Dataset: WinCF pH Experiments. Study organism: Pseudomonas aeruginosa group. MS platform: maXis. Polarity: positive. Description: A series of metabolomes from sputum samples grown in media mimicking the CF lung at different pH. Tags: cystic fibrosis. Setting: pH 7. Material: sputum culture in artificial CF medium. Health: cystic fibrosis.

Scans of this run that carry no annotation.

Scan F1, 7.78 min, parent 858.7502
strong (>30%): 560.503 561.497 184.074
medium (5-30%): 321.238 322.243 601.515 204.085 562.503 319.224 545.159 366.308 145.064 405.285 599.416

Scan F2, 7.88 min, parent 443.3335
strong (>30%): 443.334
medium (5-30%): 140.075 91.054 131.035 256.230 369.381 172.100 242.172 119.078 268.295 427.326 301.235 187.111 274.046

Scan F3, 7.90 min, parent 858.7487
strong (>30%): 560.501 561.505 321.239 184.072
medium (5-30%): 186.075 562.509 323.176 675.624 321.179 603.528 491.221 560.229 430.417 86.019

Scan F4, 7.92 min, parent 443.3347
strong (>30%): 443.335
medium (5-30%): 109.100 190.092 105.071 227.201 87.079 256.001 121.068 131.031 106.065 147.112 174.146 319.172 174.050

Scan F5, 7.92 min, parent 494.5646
strong (>30%): 494.569
medium (5-30%): 305.204 251.227 414.302 268.154 141.093 200.148 218.190 205.080 227.138 285.116 95.081 283.260 236.166

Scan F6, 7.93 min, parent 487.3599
strong (>30%): 487.361
medium (5-30%): 485.291 234.124 258.286 333.205 299.109 186.948 472.251 401.145 398.299 179.146 257.294 201.165 86.091

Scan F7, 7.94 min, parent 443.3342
strong (>30%): 443.331
medium (5-30%): 242.173 321.295 106.063 118.083 198.151 368.189 184.073 347.325 102.063 389.345 155.007 119.086 99.094

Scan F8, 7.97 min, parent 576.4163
strong (>30%): 576.419
medium (5-30%): 321.237 126.051 277.177 291.233 184.072 573.286 109.105 267.136 488.480 249.177 235.206 121.066 131.027

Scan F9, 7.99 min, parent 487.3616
strong (>30%): 487.363
medium (5-30%): 229.003 138.078 282.284 287.326 129.143 151.145 242.182 196.066 130.080 142.948 441.232 131.068 132.012

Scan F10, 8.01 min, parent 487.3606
strong (>30%): 487.361
medium (5-30%): 259.207 138.040 351.144 195.111 442.314 122.053 253.014 282.314 179.101 249.180 84.909 428.083 217.023

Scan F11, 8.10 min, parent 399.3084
strong (>30%): 399.307
medium (5-30%): 296.290 184.073 99.080 264.264 298.275 283.247 186.225 129.068 109.046 296.338 86.091 121.062 294.316

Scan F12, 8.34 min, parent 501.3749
strong (>30%): 501.373
medium (5-30%): 268.028 164.067 195.121 236.090 117.065 256.259 98.978 300.115 177.111 141.074 341.239 441.374 264.261

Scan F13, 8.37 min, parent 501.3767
strong (>30%): 501.375
medium (5-30%): 202.125 125.002 443.251 135.081 279.237 185.158 173.129 145.081 357.242 291.231 101.067 251.193 393.349

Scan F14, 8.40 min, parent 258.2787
strong (>30%): 175.062 188.070
medium (5-30%): 176.066 119.073 132.058 118.068 103.053 100.110 176.097 146.057 174.087 156.036 130.963 147.063

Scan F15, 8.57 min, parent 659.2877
strong (>30%): 659.286 520.511 301.140 264.267
medium (5-30%): 333.241 186.071 119.084 521.511 280.261 639.315 125.084 375.238 302.155 324.260

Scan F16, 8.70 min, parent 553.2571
strong (>30%): 553.257
medium (5-30%): 419.178 550.625 551.625 120.085 355.070 243.124
weak (<5%): 135.072 130.060 382.150 133.085 134.108 236.096 303.241

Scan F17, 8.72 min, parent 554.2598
strong (>30%): 554.260
medium (5-30%): 551.638 279.145 409.715 118.084 307.278 124.037 250.154 133.081 511.350 185.110 177.787 260.181 307.097

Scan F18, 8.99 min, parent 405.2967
strong (>30%): 184.073 405.300 124.086 403.325 295.159 151.109 159.117 264.269 130.078 187.119 403.298 109.097 343.291 125.002

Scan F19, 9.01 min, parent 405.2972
strong (>30%): 123.116 184.072 264.262 336.767 185.093 403.386 94.068 300.173 110.106 95.080 187.103 276.143 125.000 191.181

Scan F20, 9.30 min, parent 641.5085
strong (>30%): 641.510
medium (5-30%): 264.264 286.309 95.067 125.095 86.098 341.290 283.123 186.081 321.224 426.471 135.117 639.594 200.126

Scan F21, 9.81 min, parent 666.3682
strong (>30%): 621.309
medium (5-30%): 509.186 622.318 565.249 335.177 510.192 623.320 433.165 453.120 264.270 271.206 279.112 215.141 336.180

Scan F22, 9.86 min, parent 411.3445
strong (>30%): 411.345
medium (5-30%): 123.114 259.115 381.148 136.021 95.082 101.069 265.269 233.185 275.275 132.098 264.271 148.123 123.076

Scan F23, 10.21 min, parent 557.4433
strong (>30%): 557.442
medium (5-30%): 109.096 555.275 135.120 173.021 185.126 419.314 554.576 555.437 393.336 290.180 182.155 555.571 134.075

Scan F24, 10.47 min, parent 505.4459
strong (>30%): 270.322 466.490 175.133 282.311 457.449 124.088 193.091 255.890 503.409 240.305 324.328 256.263 321.274 156.078

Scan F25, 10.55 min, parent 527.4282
strong (>30%): 527.428
medium (5-30%): 524.599
weak (<5%): 525.587 123.078 291.234 178.171 272.291 132.044 146.090 165.090 395.172 484.661 525.354 308.296

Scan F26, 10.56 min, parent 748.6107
strong (>30%): 184.073
medium (5-30%): 605.549 603.534 604.540 185.074 606.550 86.093 607.561 387.283
weak (<5%): 748.616 123.120 124.999 259.130 494.601

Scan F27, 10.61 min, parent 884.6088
strong (>30%): 884.608
medium (5-30%): 305.978 184.072 170.126 448.227 341.297 393.186 272.262 882.487 247.166 299.185 285.006 307.983 538.509

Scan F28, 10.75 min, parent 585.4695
strong (>30%): 585.469
medium (5-30%): 97.100 455.521 160.129 293.154 131.100 189.090 207.235 447.429 279.286 282.318 301.286 126.076 149.058

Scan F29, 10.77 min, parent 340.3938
strong (>30%): 340.393
medium (5-30%): 88.070 255.175 111.111 135.104 283.207 150.123 154.068 280.181 111.074 256.261 149.134 97.078 116.100

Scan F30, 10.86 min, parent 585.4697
strong (>30%): 585.470
weak (<5%): 177.159 537.580 225.195 217.084 102.073 365.384 291.228 308.300 413.157 582.459 258.120 285.338 277.190

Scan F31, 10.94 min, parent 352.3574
strong (>30%): 352.357
medium (5-30%): 284.296 88.098 179.109 198.140 184.074 127.082 288.213 82.068 139.112 165.092 210.095 213.143 197.061

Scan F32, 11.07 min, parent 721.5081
strong (>30%): 184.072 551.332 685.438
medium (5-30%): 185.078 577.515 607.396 663.448 578.527 605.539 350.273 364.355 606.567 260.177 297.171

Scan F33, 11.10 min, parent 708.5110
strong (>30%): 607.387 663.452 184.071 551.330 495.264 664.460 608.394
medium (5-30%): 552.328 665.445 705.542 124.081 663.589 151.153 79.051

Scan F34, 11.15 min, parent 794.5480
strong (>30%): 184.071 607.390 663.453 130.158 551.332 495.264 132.101
medium (5-30%): 608.397 664.460 348.144 665.457 260.163 781.551 291.313

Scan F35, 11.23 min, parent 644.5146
strong (>30%): 644.514
medium (5-30%): 372.251 286.269 546.463 444.113 186.131 194.154 333.213 358.339 641.467 641.727 331.194 587.469 129.089

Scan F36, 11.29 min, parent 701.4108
strong (>30%): 184.073 563.502 339.289 605.547
medium (5-30%): 701.411 135.115 422.267 264.266 338.279 244.257 503.595 185.077 282.268 175.096

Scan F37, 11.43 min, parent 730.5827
strong (>30%): 184.073
medium (5-30%): 686.441 264.270 685.434 590.519 687.440 534.523 97.099 589.528 550.526 282.285 337.275 532.510 712.578

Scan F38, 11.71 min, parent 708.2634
strong (>30%): 667.235 669.234 668.238 670.246
medium (5-30%): 184.074 185.069 260.166 705.619 495.260 705.500 338.139 490.142 552.329 433.116

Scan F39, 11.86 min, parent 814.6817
strong (>30%): 184.073 264.269 252.271 616.595
medium (5-30%): 617.598 797.663 796.654 635.625 227.202 265.272 634.615 164.009 253.191 638.589

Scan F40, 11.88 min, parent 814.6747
strong (>30%): 184.071 264.267
medium (5-30%): 616.597 617.610 634.611 252.264 352.361 618.613 812.504 812.518 635.623 588.616 355.065 619.643

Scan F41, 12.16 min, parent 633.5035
strong (>30%): 633.496 631.487
medium (5-30%): 264.269 265.275 321.240 631.348 181.094 338.284 468.428 101.071 631.440 267.114 123.113 249.158

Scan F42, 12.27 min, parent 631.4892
strong (>30%): 631.491
medium (5-30%): 629.489 335.364 209.151 459.113 475.462 373.161 151.141 420.352 314.274 116.073 274.174 254.292 304.191

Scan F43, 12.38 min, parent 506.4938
strong (>30%): 282.314 492.552 254.285 504.515 447.306 284.288 123.113
medium (5-30%): 258.277 503.374 110.072 286.307 250.251 336.223 270.315

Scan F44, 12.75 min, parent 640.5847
strong (>30%): 283.263 264.266 640.590
medium (5-30%): 265.274 286.310 638.530 638.480 638.574 478.542 282.318 89.055 576.594 135.084 217.079

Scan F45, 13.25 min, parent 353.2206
strong (>30%): 230.140 148.085 124.084
medium (5-30%): 255.121 131.064 231.129 231.976 326.860 172.084 294.084 141.096 156.073 295.166 107.060

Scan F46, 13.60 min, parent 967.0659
strong (>30%): 922.009
medium (5-30%): 923.011 756.870 427.930 885.401 924.039 259.012 911.833 947.849 847.189 130.048 312.931 643.325 829.306

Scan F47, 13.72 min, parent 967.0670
strong (>30%): 922.007
medium (5-30%): 923.010 230.883 768.182 924.026 864.025 767.813 282.879 920.593 404.844 636.291 814.097 286.956 335.178
